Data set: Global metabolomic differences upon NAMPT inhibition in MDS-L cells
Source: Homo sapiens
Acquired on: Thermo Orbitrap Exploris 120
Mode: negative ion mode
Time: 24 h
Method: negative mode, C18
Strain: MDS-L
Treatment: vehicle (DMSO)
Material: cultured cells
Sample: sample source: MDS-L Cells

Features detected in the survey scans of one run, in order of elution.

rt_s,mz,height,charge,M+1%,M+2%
40,71.014,2.7e5,-,-,-
40,145.062,2.1e5,-,-,-
41,422.899,3.7e5,-,-,-
41,262.976,3.7e5,-,-,-
41,712.889,3.6e5,-,-,-
41,466.863,3.5e5,-,-,-
41,482.893,3.5e5,-,-,-
41,254.944,3.5e5,-,-,-
41,124.007,3.4e5,-,-,-
41,332.864,3.3e5,-,-,-
41,312.885,3.0e5,-,-,-
41,534.868,2.8e5,-,-,-
41,770.847,2.5e5,-,-,-
41,704.858,2.1e5,-,-,-
41,476.909,3.5e5,-,-,-
41,638.918,3.5e5,-,-,-
41,562.881,3.4e5,-,-,-
41,246.895,3.3e5,-,-,-
41,410.919,2.7e5,-,-,-
41,576.876,1.7e5,-,-,-
41,151.061,3.6e5,-,-,-
41,784.864,3.1e5,-,-,-
41,500.953,3.1e5,-,-,-
41,236.931,3.1e5,-,-,-
41,402.938,2.9e5,-,-,-
41,520.914,2.8e5,-,-,-
41,185.043,2.7e5,-,-,-
41,448.940,2.5e5,-,-,-
41,640.915,2.4e5,-,-,-
41,468.859,2.0e5,-,-,-
41,684.921,1.8e5,-,-,-
41,480.878,3.6e5,-,-,-
41,365.982,3.6e5,-,-,-
41,794.893,3.5e5,-,-,-
41,186.939,2.3e5,-,-,-
41,642.822,2.3e5,-,-,-
41,670.906,2.2e5,-,-,-
41,646.862,2.2e5,-,-,-
41,142.975,2.2e5,-,-,-
41,558.894,2.0e5,-,-,-
41,747.878,2.0e5,-,-,-
41,570.848,1.9e5,-,-,-
42,418.933,3.4e5,-,-,-
42,299.099,3.3e5,-,-,-
42,508.985,3.1e5,-,-,-
42,586.904,3.0e5,-,-,-
42,146.046,1.9e5,-,-,-
42,227.065,1.7e5,-,-,-
42,666.867,3.9e5,-,-,-
42,296.953,3.7e5,-,-,-
42,342.895,3.2e5,-,-,-
42,806.911,2.9e5,-,-,-
42,410.901,2.3e5,-,-,-
42,590.989,2.3e5,-,-,-
42,602.918,2.2e5,-,-,-
42,816.940,2.1e5,-,-,-
42,356.890,2.0e5,-,-,-
42,564.878,1.9e5,-,-,-
42,456.972,1.9e5,-,-,-
42,596.955,4.0e5,-,-,-
42,544.959,3.8e5,-,-,-
42,518.917,3.6e5,-,-,-
42,734.854,3.1e5,-,-,-
42,678.892,3.1e5,-,-,-
42,378.930,2.8e5,-,-,-
42,830.873,2.5e5,-,-,-
42,588.923,2.3e5,-,-,-
42,736.933,2.3e5,-,-,-
42,668.864,2.3e5,-,-,-
42,277.995,2.1e5,-,-,-
42,530.943,1.7e5,-,-,-
42,132.946,1.7e5,-,-,-
42,726.822,1.6e5,-,-,-
42,671.881,1.6e5,-,-,-
42,582.939,1.5e5,-,-,-
43,748.870,3.4e5,-,-,-
43,758.898,3.2e5,-,-,-
43,750.950,3.1e5,-,-,-
43,462.938,3.0e5,-,-,-
43,652.851,2.8e5,-,-,-
43,520.897,2.7e5,-,-,-
43,296.927,2.6e5,-,-,-
43,610.905,2.5e5,-,-,-
43,544.941,2.5e5,-,-,-
43,366.919,2.4e5,-,-,-
43,470.962,2.4e5,-,-,-
43,692.952,2.4e5,-,-,-
43,320.914,2.4e5,-,-,-
43,626.962,2.3e5,-,-,-
43,936.920,2.2e5,-,-,-
43,225.024,2.2e5,-,-,-
43,832.870,2.1e5,-,-,-
43,492.886,2.0e5,-,-,-
43,500.936,2.0e5,-,-,-
43,922.904,2.0e5,-,-,-
43,232.945,1.8e5,-,-,-
43,832.953,1.8e5,-,-,-
43,750.848,1.6e5,-,-,-
43,771.923,1.5e5,-,-,-
43,380.953,3.4e5,-,-,-
43,293.012,3.3e5,-,-,-
43,668.908,2.6e5,-,-,-
43,613.922,2.2e5,-,-,-
43,898.860,1.8e5,-,-,-
43,788.971,1.4e5,-,-,-
43,746.877,1.3e5,-,-,-
43,691.912,1.3e5,-,-,-
43,610.950,3.0e5,-,-,-
43,584.863,3.0e5,-,-,-
43,342.979,2.0e5,-,-,-
43,774.912,1.8e5,-,-,-
43,818.855,1.5e5,-,-,-
43,692.908,2.9e5,-,-,-
43,816.856,2.5e5,-,-,-
43,524.005,2.0e5,-,-,-
43,708.947,1.4e5,-,-,-
43,692.889,1.3e5,-,-,-
44,596.887,2.4e5,-,-,-
44,702.934,1.9e5,-,-,-
44,460.933,1.5e5,-,-,-
44,216.928,1.5e5,-,-,-
44,750.867,3.1e5,-,-,-
44,840.901,3.1e5,-,-,-
44,454.930,2.4e5,-,-,-
44,210.008,2.0e5,-,-,-
44,171.006,2.0e5,-,-,-
44,283.979,1.9e5,-,-,-
44,792.894,1.6e5,-,-,-
44,634.949,1.1e5,-,-,-
44,484.978,3.8e5,-,-,-
44,462.956,3.8e5,-,-,-
44,588.903,3.3e5,-,-,-
44,74.962,2.9e5,-,-,-
44,306.956,2.8e5,-,-,-
44,644.819,1.5e5,-,-,-
44,590.988,1.5e5,-,-,-
44,118.977,1.2e5,-,-,-
44,594.892,2.6e5,-,-,-
44,512.889,2.2e5,-,-,-
44,682.924,2.2e5,-,-,-
44,808.908,2.1e5,-,-,-
44,529.988,2.0e5,-,-,-
44,643.900,1.8e5,-,-,-
44,146.046,1.7e5,-,-,-
44,788.887,1.7e5,-,-,-
44,611.991,1.2e5,-,-,-
44,774.872,1.1e5,-,-,-
45,526.904,3.6e5,-,-,-
45,706.968,3.5e5,-,-,-
45,854.917,3.5e5,-,-,-
45,692.973,2.9e5,-,-,-
45,404.971,2.4e5,-,-,-
45,602.900,2.3e5,-,-,-
45,620.931,2.2e5,-,-,-
45,773.914,1.7e5,-,-,-
45,672.944,1.6e5,-,-,-
45,818.935,1.5e5,-,-,-
45,448.922,1.5e5,-,-,-
45,322.968,2.7e5,-,-,-
45,760.895,2.6e5,-,-,-
45,648.926,1.8e5,-,-,-
45,120.032,1.6e5,-,-,-
45,706.885,1.5e5,-,-,-
45,774.892,1.4e5,-,-,-
45,388.958,3.3e5,-,-,-
45,542.879,1.4e5,-,-,-
46,386.943,3.3e5,-,-,-
46,238.968,2.3e5,-,-,-
46,156.965,2.0e5,-,-,-
46,380.927,1.8e5,-,-,-
46,749.951,1.7e5,-,-,-
46,724.945,1.5e5,-,-,-
46,484.920,1.4e5,-,-,-
46,647.916,1.1e5,-,-,-
46,93.021,1.8e5,-,-,-
46,486.974,1.6e5,-,-,-
46,766.905,1.3e5,-,-,-
46,242.080,1.3e5,-,-,-
46,590.942,1.1e5,-,-,-
46,730.929,2.3e5,-,-,-
46,770.921,1.5e5,-,-,-
46,591.951,1.4e5,-,-,-
46,852.923,1.4e5,-,-,-
47,552.946,2.2e5,-,-,-
47,625.945,1.8e5,-,-,-
47,633.955,1.7e5,-,-,-
47,842.976,1.6e5,-,-,-
47,754.948,1.5e5,-,-,-
47,732.952,1.4e5,-,-,-
47,716.914,1.3e5,-,-,-
47,765.947,1.2e5,-,-,-
47,878.961,3.8e5,-,-,-
47,782.943,3.7e5,-,-,-
47,685.976,2.9e5,-,-,-
47,864.946,2.6e5,-,-,-
47,960.964,2.0e5,-,-,-
47,894.935,1.6e5,-,-,-
47,854.999,3.5e5,-,-,-
47,644.974,3.4e5,-,-,-
47,375.015,2.8e5,-,-,-
